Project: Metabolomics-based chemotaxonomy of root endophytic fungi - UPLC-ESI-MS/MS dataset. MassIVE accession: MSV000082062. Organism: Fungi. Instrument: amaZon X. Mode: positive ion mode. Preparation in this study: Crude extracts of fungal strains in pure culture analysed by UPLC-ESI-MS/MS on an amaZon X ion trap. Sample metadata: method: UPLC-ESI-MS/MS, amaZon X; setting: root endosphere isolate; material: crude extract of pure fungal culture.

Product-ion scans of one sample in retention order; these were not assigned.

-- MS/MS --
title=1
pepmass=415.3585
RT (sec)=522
MZ = 119.0974, h = 100
MZ = 295.0463, h = 32
MZ = 386.1705, h = 20
MZ = 397.1698, h = 16
MZ = 277.0646, h = 13
MZ = 133.0622, h = 12
MZ = 279.1796, h = 7
MZ = 369.0600, h = 5
MZ = 296.1580, h = 5
MZ = 247.0866, h = 5
MZ = 126.9819, h = 4
MZ = 117.0579, h = 4
MZ = 120.1282, h = 4
MZ = 398.2201, h = 3
MZ = 259.0109, h = 3
MZ = 388.2722, h = 3
MZ = 278.0775, h = 3
MZ = 151.0874, h = 3
MZ = 231.2094, h = 3
MZ = 395.2029, h = 3
MZ = 251.1325, h = 3
MZ = 228.2198, h = 3

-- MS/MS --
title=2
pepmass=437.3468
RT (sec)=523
MZ = 271.0584, h = 100
MZ = 303.0357, h = 22
MZ = 272.0639, h = 16
MZ = 404.1145, h = 15
MZ = 257.0916, h = 10
MZ = 420.2634, h = 8
MZ = 273.0588, h = 4
MZ = 258.0829, h = 4
MZ = 419.2051, h = 4
MZ = 254.9978, h = 3
MZ = 161.1337, h = 3
MZ = 402.1562, h = 2
MZ = 418.0727, h = 2

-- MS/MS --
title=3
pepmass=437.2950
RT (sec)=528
MZ = 271.0497, h = 100
MZ = 257.0009, h = 76
MZ = 161.1404, h = 31
MZ = 303.1149, h = 25
MZ = 258.0887, h = 24
MZ = 420.2877, h = 12
MZ = 272.1064, h = 9
MZ = 408.1841, h = 8
MZ = 404.0988, h = 8
MZ = 417.2844, h = 7
MZ = 304.1182, h = 7
MZ = 400.2452, h = 6
MZ = 429.1474, h = 6
MZ = 241.1955, h = 6
MZ = 128.1154, h = 5
MZ = 311.2093, h = 5
MZ = 247.0210, h = 5
MZ = 197.8534, h = 5
MZ = 228.9527, h = 5
MZ = 265.1299, h = 5
MZ = 395.2094, h = 5
MZ = 414.7719, h = 4

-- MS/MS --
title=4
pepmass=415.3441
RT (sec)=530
MZ = 119.1054, h = 100
MZ = 397.1659, h = 52
MZ = 295.1420, h = 20
MZ = 246.8892, h = 16
MZ = 410.2718, h = 15
MZ = 396.3574, h = 15
MZ = 398.1381, h = 15
MZ = 369.1107, h = 14
MZ = 386.1699, h = 11
MZ = 133.1094, h = 10
MZ = 338.1278, h = 9
MZ = 278.9966, h = 9
MZ = 227.1430, h = 9
MZ = 395.2719, h = 9
MZ = 343.3391, h = 9
MZ = 213.0901, h = 8
MZ = 370.3128, h = 8
MZ = 190.9594, h = 8
MZ = 115.0351, h = 7
MZ = 337.1780, h = 7
MZ = 322.0649, h = 7
MZ = 387.2065, h = 7

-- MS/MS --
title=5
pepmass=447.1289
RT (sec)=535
MZ = 428.2176, h = 100
MZ = 429.2397, h = 69
MZ = 272.0492, h = 32
MZ = 175.1616, h = 26
MZ = 430.2413, h = 23
MZ = 216.0403, h = 16
MZ = 336.1603, h = 15
MZ = 427.2920, h = 15
MZ = 384.1562, h = 14
MZ = 247.1383, h = 12
MZ = 268.0942, h = 8
MZ = 259.9568, h = 8
MZ = 410.1848, h = 7
MZ = 360.2082, h = 7
MZ = 298.0441, h = 7
MZ = 431.2269, h = 6
MZ = 342.0501, h = 6
MZ = 176.1177, h = 6
MZ = 242.1367, h = 6
MZ = 411.1885, h = 5
MZ = 398.2028, h = 5
MZ = 338.1487, h = 4

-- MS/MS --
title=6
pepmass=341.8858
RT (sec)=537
MZ = 186.1970, h = 100
MZ = 200.1661, h = 93
MZ = 184.2045, h = 17
MZ = 201.1805, h = 15
MZ = 187.1894, h = 12
MZ = 340.3416, h = 9
MZ = 155.0889, h = 8
MZ = 325.0952, h = 5
MZ = 231.0906, h = 4
MZ = 304.1788, h = 4
MZ = 198.9801, h = 4
MZ = 198.1845, h = 4
MZ = 242.9493, h = 4
MZ = 202.1437, h = 3
MZ = 212.8985, h = 3
MZ = 188.0863, h = 3
MZ = 233.1157, h = 3
MZ = 151.0845, h = 3
MZ = 324.1467, h = 3
MZ = 305.1158, h = 3
MZ = 285.1025, h = 2

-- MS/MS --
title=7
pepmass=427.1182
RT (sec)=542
MZ = 245.1703, h = 100
MZ = 173.1148, h = 45
MZ = 174.1045, h = 21
MZ = 246.1346, h = 14
MZ = 243.1715, h = 9
MZ = 297.1743, h = 7
MZ = 147.0937, h = 5
MZ = 244.2242, h = 3

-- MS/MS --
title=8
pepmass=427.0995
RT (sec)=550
MZ = 245.1736, h = 100
MZ = 409.2595, h = 47
MZ = 173.0582, h = 41
MZ = 407.2332, h = 35
MZ = 389.2567, h = 30
MZ = 267.2165, h = 18
MZ = 408.1746, h = 14
MZ = 391.2427, h = 13
MZ = 174.0987, h = 13
MZ = 244.1206, h = 13
MZ = 297.2243, h = 12
MZ = 246.0584, h = 12
MZ = 263.1359, h = 11
MZ = 363.1652, h = 11
MZ = 333.2170, h = 9
MZ = 410.1518, h = 8
MZ = 314.1580, h = 8
MZ = 243.2089, h = 8
MZ = 325.1987, h = 8
MZ = 399.0845, h = 8
MZ = 209.0259, h = 8
MZ = 364.1304, h = 8

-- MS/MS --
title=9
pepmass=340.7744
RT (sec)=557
MZ = 155.1338, h = 100
MZ = 186.1654, h = 67
MZ = 200.1785, h = 23
MZ = 156.1650, h = 12
MZ = 321.1455, h = 5
MZ = 187.1965, h = 4
MZ = 322.1081, h = 4
MZ = 136.9597, h = 4
MZ = 206.1467, h = 3
MZ = 200.9281, h = 3
MZ = 242.9660, h = 3
MZ = 165.0533, h = 3
MZ = 319.0844, h = 2
MZ = 209.1180, h = 2

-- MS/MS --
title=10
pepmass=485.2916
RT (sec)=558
MZ = 467.2502, h = 100
MZ = 322.9828, h = 74
MZ = 438.0862, h = 71
MZ = 468.3308, h = 70
MZ = 455.2310, h = 63
MZ = 466.3625, h = 62
MZ = 469.2281, h = 61
MZ = 468.0905, h = 57
MZ = 466.1415, h = 55
MZ = 324.0703, h = 47
MZ = 342.1327, h = 46
MZ = 450.0792, h = 44
MZ = 452.2275, h = 36
MZ = 360.2706, h = 32
MZ = 425.3813, h = 31
MZ = 454.3032, h = 29
MZ = 325.3176, h = 29
MZ = 423.2080, h = 28
MZ = 249.0529, h = 27
MZ = 443.4121, h = 27
MZ = 302.1326, h = 26
MZ = 332.2297, h = 26

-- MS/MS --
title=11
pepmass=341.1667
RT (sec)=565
MZ = 186.2045, h = 100
MZ = 155.1576, h = 98
MZ = 156.1101, h = 11
MZ = 187.2141, h = 4

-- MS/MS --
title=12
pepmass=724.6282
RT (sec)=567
MZ = 660.3077, h = 100
MZ = 661.2856, h = 35
MZ = 519.3170, h = 23
MZ = 707.3458, h = 20
MZ = 569.2856, h = 20
MZ = 662.2825, h = 10
MZ = 705.3921, h = 6
MZ = 520.3236, h = 6
MZ = 570.2800, h = 6
MZ = 709.2877, h = 5
MZ = 678.1567, h = 4
MZ = 694.2314, h = 3
MZ = 708.3350, h = 3
MZ = 693.0396, h = 3
MZ = 706.4238, h = 3
MZ = 625.1137, h = 3
MZ = 707.9761, h = 3
MZ = 679.1816, h = 3
MZ = 676.4190, h = 3
MZ = 697.2243, h = 2
MZ = 705.0894, h = 2
MZ = 568.1648, h = 2
